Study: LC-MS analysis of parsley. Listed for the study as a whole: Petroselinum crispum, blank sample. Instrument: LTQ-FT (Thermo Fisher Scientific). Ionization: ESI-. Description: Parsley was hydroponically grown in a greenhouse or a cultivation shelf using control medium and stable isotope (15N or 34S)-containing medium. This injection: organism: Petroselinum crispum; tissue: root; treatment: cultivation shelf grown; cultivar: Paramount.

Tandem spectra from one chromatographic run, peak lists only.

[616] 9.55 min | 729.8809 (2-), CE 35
272.959 11
274.099 3
387.043 14
388.049 7
500.913 80
502.023 45
595.695 3
609.921 3
614.836 100
615.884 91
655.027 3
655.997 19
656.983 4
683.956 3

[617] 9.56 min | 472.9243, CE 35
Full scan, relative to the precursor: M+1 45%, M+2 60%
428.149 30
429.026 100

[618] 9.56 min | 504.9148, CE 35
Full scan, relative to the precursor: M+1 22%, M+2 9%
159.000 3
160.990 3
273.026 14
274.012 26
274.996 56
276.042 17
277.022 8
387.936 41
388.986 100
389.979 88
390.938 70
459.042 6
459.943 3
487.002 12

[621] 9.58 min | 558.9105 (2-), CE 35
158.982 34
174.995 70
444.912 17
459.078 25
468.931 23
485.166 18
487.145 51
489.094 12
506.808 37
512.976 91
532.438 20
541.043 85
547.994 100
576.828 20

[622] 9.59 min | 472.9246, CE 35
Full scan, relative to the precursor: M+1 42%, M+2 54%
428.195 17
429.030 100

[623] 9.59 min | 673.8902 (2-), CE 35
289.055 39
558.824 18
559.883 100
588.772 53
600.183 38
602.142 20
611.822 84
617.951 26
631.175 62
645.958 26
664.007 52

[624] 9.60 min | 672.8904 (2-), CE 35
215.750 100
338.365 15
559.507 36
580.911 99
617.071 75
628.960 28
630.128 14
645.007 59
654.980 28

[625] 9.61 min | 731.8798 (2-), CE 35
272.972 12
274.020 7
387.054 8
387.981 10
389.005 10
500.932 22
501.943 39
502.942 60
503.920 41
615.003 13
616.015 31
616.896 83
617.879 100
1189.732 9

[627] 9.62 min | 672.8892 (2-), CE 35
217.210 6
275.378 13
289.035 4
296.133 11
558.005 3
559.126 18
573.482 5
582.774 3
584.283 8
598.891 100
600.130 18
629.169 5
646.296 9
663.010 31

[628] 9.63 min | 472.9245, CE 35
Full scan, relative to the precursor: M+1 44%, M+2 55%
427.031 67
428.115 100

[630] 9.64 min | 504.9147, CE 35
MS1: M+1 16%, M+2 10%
158.917 4
272.989 18
274.012 27
274.981 45
276.017 19
277.053 6
387.298 6
388.152 42
389.020 79
389.979 100
390.946 46
458.959 4
486.927 5

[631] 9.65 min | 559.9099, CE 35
445.791 70
462.948 28
486.385 52
487.129 45
503.903 24
507.254 78
514.348 36
522.964 17
531.085 100
531.915 70
533.936 95

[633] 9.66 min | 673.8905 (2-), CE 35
545.268 100
555.922 59
571.608 53
599.805 69
601.269 70
663.865 64

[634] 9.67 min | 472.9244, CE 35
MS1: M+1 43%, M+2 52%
427.025 27
428.017 100

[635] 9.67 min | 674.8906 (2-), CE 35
289.105 11
290.688 25
600.974 100
631.762 23
657.220 75

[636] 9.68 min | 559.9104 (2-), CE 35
402.016 11
417.338 11
444.922 11
485.927 34
487.788 62
490.197 6
516.211 16
532.410 100
537.480 40
550.104 39

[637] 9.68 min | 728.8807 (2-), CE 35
273.015 8
387.020 11
500.996 57
612.689 3
614.155 17
614.906 100
627.055 8
654.931 41
656.047 5
672.989 12
673.737 2
681.925 5
682.794 9
701.031 3

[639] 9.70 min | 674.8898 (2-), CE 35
290.946 11
326.218 55
603.250 12
606.174 43
618.456 100
664.899 26
666.508 12
1082.982 18

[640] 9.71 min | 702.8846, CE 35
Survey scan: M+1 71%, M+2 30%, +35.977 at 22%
272.951 89
274.017 23
274.878 86
585.914 28
588.909 34
600.934 93
644.721 36
647.145 26
655.261 33
656.140 87
662.290 21
672.796 86
673.779 100
685.009 19

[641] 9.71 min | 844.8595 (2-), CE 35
273.016 8
500.878 20
501.933 23
502.880 19
614.869 22
615.862 45
616.885 50
728.868 37
729.952 100
730.907 99
1300.725 7
1301.668 7
1414.606 14
1415.524 37

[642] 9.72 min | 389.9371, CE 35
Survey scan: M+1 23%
273.065 39
274.133 45
274.982 100
275.989 33
345.880 3

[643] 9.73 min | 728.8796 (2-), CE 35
273.010 12
386.992 11
500.910 84
608.974 3
612.908 5
614.217 9
614.825 100
654.150 4
654.999 15
656.027 4
673.024 4
682.928 5

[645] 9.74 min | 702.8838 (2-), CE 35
275.200 87
551.911 100
557.968 61
589.005 52
615.280 9
628.033 57
645.140 13
646.620 41

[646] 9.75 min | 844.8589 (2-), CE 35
272.999 9
386.905 8
500.854 15
501.926 19
502.889 15
614.859 23
615.879 31
616.939 34
728.845 34
729.864 85
730.886 100
1413.845 10
1414.625 18
1415.584 15

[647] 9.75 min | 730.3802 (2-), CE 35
272.891 6
386.940 9
388.039 6
500.912 33
501.890 52
502.960 6
614.833 27
615.831 100
616.866 13
655.894 4
656.980 4
958.698 6
1072.764 6
1186.589 11

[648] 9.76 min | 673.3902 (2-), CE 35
289.061 90
291.378 24
532.076 23
557.936 25
599.111 69
604.475 18
628.058 31
629.337 24
635.804 35
646.142 100
654.928 67
663.161 14

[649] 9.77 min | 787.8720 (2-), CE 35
272.939 46
386.893 18
500.994 19
713.950 30
714.608 21
741.906 22
956.818 18
1071.700 22
1072.582 20
1073.571 17
1187.621 31
1299.801 39
1300.919 44
1301.677 100

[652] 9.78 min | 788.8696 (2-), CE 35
273.066 15
387.012 9
502.875 11
674.484 20
731.127 15
742.798 13
770.581 9
958.689 15
970.276 11
1188.772 12
1189.679 10
1301.672 52
1302.673 55
1303.590 100

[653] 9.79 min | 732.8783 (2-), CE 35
272.983 6
274.130 4
275.094 6
389.002 11
390.060 6
391.065 4
501.028 8
502.117 10
502.895 45
504.032 26
505.016 39
616.812 49
618.052 37
618.863 100

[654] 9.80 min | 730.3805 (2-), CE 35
272.993 10
387.002 7
388.024 7
500.886 35
501.930 51
502.949 10
614.804 26
615.876 100
616.905 21
656.060 4
958.773 5
1072.729 4
1186.139 4
1186.759 6

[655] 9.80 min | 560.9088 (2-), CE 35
175.134 17
477.247 39
506.259 18
517.197 75
523.284 34
532.287 35
533.965 100
551.056 29

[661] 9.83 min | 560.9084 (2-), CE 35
444.478 31
447.207 100
466.761 29
471.036 19
476.246 23
517.008 57
534.097 55

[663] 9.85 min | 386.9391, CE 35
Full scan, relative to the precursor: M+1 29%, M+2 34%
272.939 100

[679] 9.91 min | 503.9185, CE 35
159.072 3
272.985 28
273.961 16
275.018 31
276.112 5
386.994 26
388.001 22
388.953 100
389.992 29

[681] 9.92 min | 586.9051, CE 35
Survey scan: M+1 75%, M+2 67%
426.842 24
473.023 39
491.190 4
513.219 8
531.223 21
541.059 100
557.134 6
558.210 14
568.993 30

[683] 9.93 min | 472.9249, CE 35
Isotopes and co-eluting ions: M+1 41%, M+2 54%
426.959 100

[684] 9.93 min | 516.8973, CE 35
272.961 6
289.105 9
402.885 100
443.084 3

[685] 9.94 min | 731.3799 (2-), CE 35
272.976 6
275.006 2
386.918 7
387.983 3
389.007 6
500.893 25
502.105 19
502.936 50
614.843 17
616.054 23
616.880 100
656.932 2

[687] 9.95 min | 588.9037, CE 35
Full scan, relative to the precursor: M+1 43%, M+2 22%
459.207 3
473.081 3
475.015 4
542.855 100
544.817 2
560.720 4

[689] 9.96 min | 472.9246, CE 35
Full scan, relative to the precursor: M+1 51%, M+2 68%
426.980 100

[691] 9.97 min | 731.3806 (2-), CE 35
273.026 8
273.997 2
274.971 3
386.919 8
387.959 4
388.997 8
500.972 25
501.926 13
502.987 55
614.853 17
616.070 22
616.830 100
958.745 2
1188.625 4

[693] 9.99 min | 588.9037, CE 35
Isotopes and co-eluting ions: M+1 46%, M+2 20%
174.949 3
427.132 2
429.141 7
475.091 8
541.897 16
542.954 100
560.993 3

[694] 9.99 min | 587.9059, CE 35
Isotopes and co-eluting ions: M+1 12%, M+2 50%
474.002 21
490.975 3
504.119 5
530.875 4
533.070 5
542.035 100
544.316 11
560.420 25
569.957 6

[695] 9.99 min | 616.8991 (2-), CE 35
272.942 7
274.061 4
275.039 8
386.956 11
387.881 9
389.006 15
500.993 47
502.064 71
502.906 100

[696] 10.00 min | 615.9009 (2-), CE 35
273.031 9
274.004 2
386.899 22
388.102 17
500.857 100
501.985 100

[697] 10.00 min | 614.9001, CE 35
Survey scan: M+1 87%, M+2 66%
273.035 10
387.007 19
500.946 100

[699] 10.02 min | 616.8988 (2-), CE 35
272.932 9
273.987 3
275.030 3
386.884 12
387.932 10
388.990 16
500.848 39
502.031 63
502.950 100

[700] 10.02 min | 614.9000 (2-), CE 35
273.073 9
387.015 15
500.940 100

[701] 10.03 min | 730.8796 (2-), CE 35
273.013 11
274.011 3
274.993 5
386.958 10
388.001 2
388.978 7
500.902 25
501.931 21
502.890 60
614.795 20
615.911 28
616.916 100
1073.867 3
1187.283 5

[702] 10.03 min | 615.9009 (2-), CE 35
272.987 8
274.042 3
386.949 14
387.985 12
500.885 52
501.884 100

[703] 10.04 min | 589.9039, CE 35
430.261 38
488.067 32
532.602 42
543.874 100
562.027 48
574.052 14
579.962 11

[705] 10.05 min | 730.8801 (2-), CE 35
272.942 8
275.071 3
386.964 8
388.010 5
388.997 5
500.905 23
502.023 23
502.970 43
614.836 17
615.835 21
616.831 100

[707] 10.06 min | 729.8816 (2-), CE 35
273.057 8
274.022 5
387.167 15
501.018 90
501.917 79
614.837 100
615.773 86
627.878 6
655.890 16
656.610 4
674.857 4
684.242 4
685.991 5
702.030 19

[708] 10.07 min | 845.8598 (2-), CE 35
273.027 8
500.893 12
501.932 7
502.969 11
503.899 8
614.777 13
615.831 22
616.878 41
617.904 24
728.973 15
729.962 22
730.849 100
731.915 56
1417.459 6

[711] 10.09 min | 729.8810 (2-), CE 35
272.878 11
386.908 34
500.918 57
501.921 46
614.928 100
615.926 58
628.045 5
655.380 4
656.233 10
657.008 4
658.184 3
673.164 3
682.752 2
683.975 4

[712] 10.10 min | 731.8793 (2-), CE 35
273.025 8
274.942 4
386.957 4
387.848 4
388.953 5
390.013 4
500.945 10
502.013 27
502.959 28
503.904 40
615.258 8
616.086 23
616.900 29
617.954 100

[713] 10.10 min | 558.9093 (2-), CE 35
174.995 100
445.026 14
472.079 5
473.887 8
485.040 7
516.098 9
531.074 9
532.456 3

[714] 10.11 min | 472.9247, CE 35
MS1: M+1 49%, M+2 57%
427.068 2
427.975 52
428.994 100

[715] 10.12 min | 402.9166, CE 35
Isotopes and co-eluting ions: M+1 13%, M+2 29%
288.950 100
347.147 2

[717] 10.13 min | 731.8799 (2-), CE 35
272.949 9
273.896 3
274.978 4
387.043 4
388.092 5
389.016 5
390.038 7
500.985 8
501.907 30
502.921 35
503.956 46
615.909 32
616.855 45
617.828 100
